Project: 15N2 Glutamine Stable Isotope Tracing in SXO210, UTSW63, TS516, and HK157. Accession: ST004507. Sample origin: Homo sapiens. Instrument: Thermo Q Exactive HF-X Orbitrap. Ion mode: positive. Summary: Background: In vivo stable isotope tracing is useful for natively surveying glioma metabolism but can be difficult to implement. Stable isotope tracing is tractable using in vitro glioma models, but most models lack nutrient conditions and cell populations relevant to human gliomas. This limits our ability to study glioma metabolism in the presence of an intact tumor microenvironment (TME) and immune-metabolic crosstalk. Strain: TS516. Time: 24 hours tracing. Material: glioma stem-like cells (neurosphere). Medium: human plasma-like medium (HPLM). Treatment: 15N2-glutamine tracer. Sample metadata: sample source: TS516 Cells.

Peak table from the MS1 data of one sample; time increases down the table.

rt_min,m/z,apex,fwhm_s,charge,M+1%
8.75,290.083,5.0e4,10,-,-
8.75,204.134,4.6e4,15,-,-
8.75,278.112,4.1e4,6,-,-
8.75,383.964,3.7e4,13,-,-
8.75,389.971,3.2e4,13,-,-
8.75,314.074,3.1e4,6,-,-
8.75,122.088,2.9e4,13,-,-
8.75,312.177,2.8e4,13,-,-
8.75,344.013,2.5e4,12,-,-
8.75,270.021,2.4e4,15,-,-
8.77,250.093,2.9e5,15,1,10
8.77,209.058,1.9e5,7,-,-
8.77,248.035,1.7e5,20,-,-
8.77,253.044,1.5e5,13,-,-
8.77,244.078,1.5e5,6,-,-
8.77,232.061,1.4e5,12,-,-
8.77,276.118,1.1e5,6,-,-
8.77,194.102,1.1e5,15,-,-
8.77,298.095,9.9e4,15,-,-
8.77,227.063,9.2e4,15,-,-
8.77,541.081,8.3e4,8,-,-
8.77,496.029,8.2e4,9,-,-
8.77,344.980,7.2e4,10,-,-
8.77,502.037,6.4e4,9,-,-
8.77,231.040,5.7e4,6,-,-
8.77,616.974,5.6e4,9,-,-
8.77,322.999,4.8e4,10,-,-
8.77,218.124,4.5e4,7,-,-
8.77,405.946,4.1e4,10,-,-
8.77,277.061,3.8e4,19,-,-
8.77,255.037,3.3e4,26,-,-
8.77,204.097,3.2e4,8,-,-
8.77,539.993,3.1e4,8,-,-
8.77,139.987,2.8e4,7,-,-
8.77,124.085,2.7e4,28,-,-
8.77,118.064,2.4e4,12,-,-
8.77,115.086,2.3e4,10,-,-
8.79,655.084,1.0e5,9,-,-
8.79,268.102,7.3e4,10,-,-
8.79,247.014,6.5e4,8,-,-
